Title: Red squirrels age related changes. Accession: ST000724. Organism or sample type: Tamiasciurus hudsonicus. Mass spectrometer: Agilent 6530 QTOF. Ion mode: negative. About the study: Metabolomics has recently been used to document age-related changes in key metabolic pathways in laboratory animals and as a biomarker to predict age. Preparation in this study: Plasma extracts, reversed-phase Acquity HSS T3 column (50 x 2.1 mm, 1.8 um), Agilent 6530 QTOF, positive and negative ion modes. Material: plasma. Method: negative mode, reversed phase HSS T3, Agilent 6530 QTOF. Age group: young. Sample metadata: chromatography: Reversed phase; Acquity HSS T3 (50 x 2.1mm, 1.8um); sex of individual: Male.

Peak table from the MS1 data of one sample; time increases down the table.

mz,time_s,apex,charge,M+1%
620.371,1369,1.7e3,-,-
454.186,1369,1.5e3,-,-
731.436,1369,1.5e3,-,-
599.507,1369,1.4e3,-,-
716.439,1369,1.4e3,-,-
984.553,1369,1.4e3,1,55
614.522,1369,1.4e3,-,-
814.493,1369,1.4e3,-,-
727.455,1369,1.3e3,-,-
630.385,1369,1.3e3,-,-
740.477,1369,5.8e3,1,44
892.553,1369,5.8e3,1,45
719.437,1369,3.9e3,1,69
900.550,1369,3.7e3,-,-
908.547,1369,3.3e3,1,62
726.454,1369,3.2e3,1,40
451.345,1369,3.2e3,-,-
636.377,1369,2.4e3,-,-
440.188,1369,1.9e3,-,-
974.558,1369,1.9e3,-,-
956.543,1369,1.8e3,1,51
415.334,1369,1.7e3,-,-
369.304,1370,6.3e3,-,-
552.367,1370,4.0e3,1,39
696.416,1370,3.8e3,1,52
896.536,1370,3.4e3,-,-
948.550,1370,3.2e3,1,53
942.544,1370,3.0e3,-,-
512.365,1370,1.9e3,-,-
833.526,1370,1.6e3,-,-
604.368,1370,1.6e3,-,-
954.563,1370,1.5e3,-,-
173.959,1370,1.4e3,-,-
976.559,1370,1.3e3,-,-
932.551,1370,7.4e3,1,56
299.259,1370,6.0e3,-,-
914.541,1370,3.1e3,-,-
942.552,1370,3.0e3,1,50
884.538,1370,2.1e3,-,-
129.937,1370,2.1e3,-,-
173.925,1370,1.9e3,-,-
281.246,1370,1.9e3,-,-
758.458,1370,1.7e3,-,-
911.563,1370,1.7e3,-,-
768.471,1370,1.5e3,-,-
764.482,1370,1.5e3,1,61
700.421,1370,1.4e3,-,-
982.561,1370,1.4e3,-,-
231.931,1370,1.3e3,-,-
192.928,1370,1.3e3,-,-
749.471,1370,1.3e3,-,-
844.508,1371,6.2e3,1,53
572.347,1371,5.7e3,1,32
920.567,1371,3.6e3,-,-
894.564,1371,3.5e3,-,-
494.326,1371,3.4e3,-,-
508.272,1371,2.7e3,-,-
958.548,1371,2.2e3,-,-
938.567,1371,2.1e3,-,-
651.391,1371,1.5e3,-,-
796.492,1371,1.5e3,-,-
816.502,1371,1.4e3,-,-
964.546,1371,1.3e3,-,-
882.557,1371,4.8e3,1,62
822.497,1371,1.8e3,-,-
871.527,1371,1.8e3,-,-
511.364,1372,5.2e3,-,-
864.524,1372,5.0e3,1,46
744.454,1372,5.2e3,1,50
684.438,1372,2.1e3,1,55
283.264,1372,2.1e3,-,-
815.513,1372,1.5e3,-,-
827.502,1372,1.4e3,-,-
554.383,1373,8.0e3,1,40
391.208,1373,7.8e3,1,21
374.133,1373,5.9e3,-,-
688.437,1373,4.5e3,1,56
722.450,1373,4.1e3,1,55
531.347,1373,3.4e3,-,-
850.653,1373,3.4e3,-,-
786.491,1373,3.3e3,-,-
784.476,1373,3.1e3,1,52
663.417,1373,3.0e3,-,-
385.189,1373,2.7e3,-,-
865.544,1373,2.6e3,-,-
376.132,1373,2.6e3,-,-
534.326,1373,2.4e3,-,-
637.520,1373,2.4e3,-,-
369.244,1373,2.4e3,-,-
802.494,1373,2.2e3,1,47
375.141,1373,2.2e3,-,-
541.373,1373,2.1e3,-,-
701.595,1373,2.0e3,-,-
751.605,1373,2.0e3,-,-
855.528,1373,2.0e3,-,-
702.432,1373,1.8e3,-,-
610.400,1373,1.7e3,-,-
381.180,1373,1.6e3,-,-
370.184,1373,1.6e3,-,-
544.353,1373,1.6e3,-,-
642.409,1373,1.5e3,-,-
423.341,1373,1.4e3,-,-
628.402,1373,1.3e3,-,-
583.469,1373,8.1e3,1,42
419.352,1373,8.1e3,1,31
442.167,1373,6.5e3,1,35
873.638,1373,6.0e3,-,-
525.380,1373,6.0e3,1,30
291.209,1373,5.2e3,-,-
785.625,1373,4.4e3,1,54
811.675,1373,4.0e3,-,-
651.529,1373,3.6e3,1,67
644.404,1373,3.5e3,1,62
155.071,1373,3.3e3,-,-
636.420,1373,3.2e3,-,-
315.189,1373,3.2e3,-,-
791.531,1373,3.1e3,-,-
669.427,1373,2.8e3,1,58
624.433,1373,2.8e3,-,-
365.226,1373,2.5e3,-,-
418.159,1373,2.4e3,-,-
982.601,1373,2.0e3,1,81
483.296,1373,1.9e3,-,-
591.415,1373,1.7e3,-,-
611.403,1373,1.7e3,-,-
737.444,1373,1.6e3,-,-
459.202,1373,1.3e3,-,-
702.590,1373,1.3e3,-,-
969.620,1373,1.3e3,-,-
397.236,1374,6.3e3,1,31
668.414,1374,1.5e3,-,-
795.517,1374,1.5e3,-,-
714.443,1374,1.4e3,-,-
687.432,1374,1.3e3,-,-
732.448,1374,6.4e3,1,45
712.448,1374,2.5e3,-,-
804.520,1374,1.7e3,-,-
800.487,1374,1.3e3,-,-
407.316,1375,4.0e3,1,43
437.327,1375,3.4e3,-,-
736.444,1375,2.7e3,-,-
845.523,1375,2.3e3,-,-
958.542,1375,1.4e3,-,-
711.501,1375,1.4e3,-,-
607.389,1375,7.2e3,1,41
828.507,1375,6.4e3,1,52
948.576,1375,5.4e3,1,56
403.164,1375,5.0e3,1,26
384.163,1375,4.3e3,-,-
908.554,1375,4.0e3,1,53
888.539,1375,3.9e3,1,49
921.585,1375,3.1e3,-,-
808.530,1375,3.0e3,-,-
964.572,1375,2.6e3,-,-
966.554,1375,2.4e3,1,58
954.549,1375,1.6e3,-,-
734.459,1376,6.3e3,1,40
898.552,1376,6.2e3,1,52
892.575,1376,5.8e3,-,-
922.562,1376,2.9e3,1,48
926.549,1376,2.4e3,-,-
820.531,1376,2.0e3,-,-
986.551,1376,1.7e3,-,-
664.434,1376,6.8e3,-,-
860.545,1376,4.6e3,-,-
620.405,1376,1.8e3,-,-
493.358,1377,1.4e3,-,-
597.359,1377,6.7e3,1,45
843.635,1377,5.0e3,1,62
319.159,1377,3.0e3,-,-
411.206,1377,2.9e3,-,-
951.685,1377,2.9e3,1,58
407.195,1377,2.1e3,-,-
806.524,1377,1.7e3,-,-
417.224,1378,7.5e3,1,26
468.183,1378,6.4e3,1,36
595.344,1378,5.9e3,-,-
889.723,1378,5.8e3,1,70
605.377,1378,3.6e3,1,57
402.147,1378,3.5e3,-,-
461.314,1378,3.5e3,1,29
883.707,1378,3.5e3,1,59
337.152,1378,3.5e3,1,27
613.523,1378,3.5e3,-,-
305.179,1378,3.3e3,-,-
940.680,1378,2.9e3,1,81
748.463,1378,2.8e3,1,51
444.175,1378,2.8e3,-,-
662.428,1378,2.5e3,-,-
694.445,1378,2.4e3,1,47
644.435,1378,2.3e3,-,-
663.431,1378,2.2e3,-,-
134.891,1378,2.1e3,-,-
458.161,1378,1.9e3,-,-
721.463,1378,1.9e3,1,66
957.712,1378,1.9e3,1,83
680.443,1378,1.8e3,1,55
710.461,1378,1.7e3,-,-
827.495,1378,1.7e3,-,-
657.402,1378,1.5e3,-,-
684.421,1378,1.5e3,-,-
899.669,1378,1.4e3,-,-
426.180,1378,1.4e3,-,-
379.177,1378,1.4e3,-,-
393.289,1378,4.9e3,-,-
994.726,1378,4.1e3,1,77
790.519,1378,3.3e3,1,62
758.466,1378,3.1e3,-,-
688.458,1378,3.0e3,1,50
179.056,1378,2.7e3,-,-
676.463,1378,2.5e3,1,60
727.609,1378,2.5e3,1,57
762.481,1378,2.1e3,-,-
615.519,1378,2.1e3,-,-
969.667,1378,1.9e3,-,-
715.448,1378,1.8e3,1,74
669.577,1378,1.7e3,-,-
397.216,1378,1.5e3,-,-
931.692,1378,1.4e3,-,-
639.556,1378,1.3e3,-,-
826.501,1379,3.2e3,-,-
905.820,1379,2.0e3,-,-
659.547,1379,1.7e3,-,-
819.525,1379,1.3e3,-,-
840.522,1379,6.2e3,1,44
768.480,1379,3.2e3,1,49
396.198,1379,3.0e3,-,-
508.339,1379,2.6e3,-,-
837.529,1379,1.8e3,-,-
586.365,1379,1.4e3,-,-
331.264,1380,8.0e3,1,29
429.181,1380,6.3e3,-,-
599.193,1380,2.0e3,-,-
598.369,1380,1.7e3,-,-
925.552,1380,1.7e3,-,-
585.187,1380,1.4e3,-,-
495.369,1381,5.4e3,1,35
760.479,1381,3.0e3,1,49
431.178,1381,2.9e3,1,32
531.346,1381,1.9e3,-,-
712.460,1381,1.8e3,-,-
759.470,1381,1.7e3,-,-
440.216,1381,1.3e3,-,-
904.581,1381,7.3e3,1,44
866.540,1381,6.5e3,1,49
894.570,1381,5.8e3,1,49
410.177,1381,5.6e3,-,-
788.511,1381,3.3e3,1,47
863.560,1381,2.8e3,-,-
776.542,1381,2.3e3,-,-
922.572,1381,2.1e3,-,-
845.535,1381,1.9e3,-,-
451.346,1381,1.9e3,-,-
411.189,1381,1.8e3,-,-
391.463,1381,1.7e3,-,-
944.559,1382,2.9e3,1,56
948.561,1382,1.5e3,1,50
764.479,1382,1.4e3,1,42
407.318,1382,8.1e3,1,30
597.364,1382,3.8e3,-,-
893.553,1382,3.3e3,-,-
622.412,1382,2.0e3,-,-
428.194,1382,1.9e3,-,-
523.295,1382,1.6e3,-,-
795.518,1382,1.3e3,-,-
615.539,1383,4.6e3,1,43
443.291,1383,3.3e3,1,31
678.453,1383,3.0e3,1,56
653.441,1383,1.7e3,1,40
399.190,1383,1.7e3,-,-
587.191,1383,1.4e3,-,-
960.544,1383,1.3e3,1,51
824.518,1383,7.7e3,1,47
337.235,1383,6.9e3,1,21
910.590,1383,5.7e3,1,54
772.494,1383,4.9e3,1,45
398.178,1383,4.0e3,-,-
456.190,1383,3.8e3,-,-
666.453,1383,3.3e3,-,-
417.181,1383,3.2e3,1,24
970.552,1383,2.3e3,1,45
369.174,1383,1.5e3,-,-
315.254,1383,1.4e3,-,-
704.470,1384,2.8e3,-,-
713.518,1384,2.7e3,1,48
746.492,1384,1.9e3,1,60
718.458,1384,1.4e3,-,-
375.252,1384,4.7e3,-,-
654.558,1384,1.4e3,-,-
480.219,1385,7.1e3,1,37
778.557,1385,4.9e3,1,45
891.543,1385,4.2e3,-,-
436.193,1385,3.0e3,-,-
986.548,1385,2.5e3,1,60
794.519,1385,1.9e3,-,-
494.199,1385,1.7e3,-,-
892.551,1385,6.2e3,-,-
865.559,1385,2.6e3,-,-
882.548,1386,4.9e3,1,53
922.578,1386,1.9e3,-,-
784.495,1386,1.7e3,1,58
802.530,1386,1.4e3,-,-
837.533,1386,1.4e3,-,-
539.362,1386,1.7e3,-,-
820.530,1387,3.9e3,-,-
928.562,1387,3.6e3,1,54
744.493,1387,1.8e3,-,-
772.511,1387,5.4e3,-,-
295.264,1388,4.6e3,1,26
776.540,1388,2.9e3,1,51
607.390,1388,2.7e3,-,-
357.279,1388,1.8e3,-,-
462.368,1388,1.6e3,-,-
863.576,1388,6.9e3,-,-
770.498,1388,5.9e3,1,55
800.539,1388,4.7e3,1,45
806.551,1388,3.0e3,1,58
468.217,1388,2.6e3,1,43
880.554,1388,2.2e3,-,-
740.520,1388,2.0e3,1,55
424.202,1388,1.3e3,-,-
926.546,1389,6.6e3,1,52
839.528,1389,2.3e3,-,-
610.408,1389,2.0e3,1,47
754.500,1389,2.0e3,1,54
911.578,1389,1.8e3,-,-
968.542,1389,4.2e3,1,57
994.530,1389,2.0e3,1,64
944.552,1389,1.6e3,-,-
102.936,1389,1.4e3,-,-
129.936,1390,4.3e3,-,-
802.547,1390,2.3e3,1,49
119.908,1390,2.3e3,-,-
145.927,1390,1.4e3,-,-
231.931,1390,2.7e3,-,-
845.547,1390,1.8e3,-,-
428.188,1390,1.6e3,-,-
838.527,1391,3.5e3,-,-
163.898,1391,2.8e3,-,-
362.945,1391,2.2e3,1,40
906.567,1391,1.6e3,-,-
595.305,1391,1.6e3,-,-
136.892,1391,1.4e3,-,-
203.972,1391,1.6e3,-,-
333.279,1391,1.5e3,-,-
144.923,1392,8.2e3,-,-
173.926,1392,6.0e3,-,-
173.957,1392,4.4e3,-,-
146.924,1392,2.3e3,-,-
192.929,1392,2.2e3,-,-
159.947,1392,1.5e3,-,-
348.946,1392,1.3e3,-,-
487.306,1392,1.3e3,-,-
840.539,1392,7.8e3,1,50
946.565,1392,5.6e3,1,55
847.554,1392,2.5e3,-,-
868.550,1393,7.2e3,1,48
587.203,1393,1.9e3,-,-
790.529,1393,7.8e3,1,49
601.205,1393,2.2e3,1,59
839.513,1393,1.8e3,-,-
399.215,1394,2.0e3,-,-
773.630,1394,1.3e3,-,-
932.752,1394,5.9e3,1,71
567.535,1394,5.7e3,1,38
708.466,1394,4.9e3,1,72
746.500,1394,4.5e3,1,54
398.214,1394,4.4e3,-,-
402.165,1394,3.2e3,1,40
319.240,1394,2.8e3,-,-
419.240,1394,2.7e3,1,25
657.507,1394,2.3e3,1,55
463.329,1394,2.3e3,-,-
729.625,1394,2.3e3,1,63
947.743,1394,2.3e3,1,55
946.725,1394,2.3e3,-,-
666.464,1394,2.2e3,-,-
680.493,1394,2.0e3,-,-
692.487,1394,1.9e3,-,-
661.439,1394,1.6e3,1,42
698.479,1394,1.6e3,-,-
806.534,1394,1.6e3,-,-
936.741,1394,1.6e3,1,58
667.463,1394,1.6e3,-,-
889.755,1394,1.3e3,-,-
607.388,1395,2.2e3,1,45
305.179,1395,1.8e3,-,-
792.562,1395,1.4e3,-,-
730.506,1396,1.9e3,1,52
808.529,1396,6.3e3,1,49
431.195,1396,6.0e3,1,27
470.199,1396,5.4e3,1,36
892.531,1396,2.3e3,1,44
970.531,1396,2.2e3,1,51
442.235,1396,1.9e3,-,-
823.532,1396,1.7e3,-,-
887.557,1397,3.8e3,-,-
895.573,1397,1.9e3,1,63
458.219,1398,1.6e3,-,-
720.502,1398,1.5e3,-,-
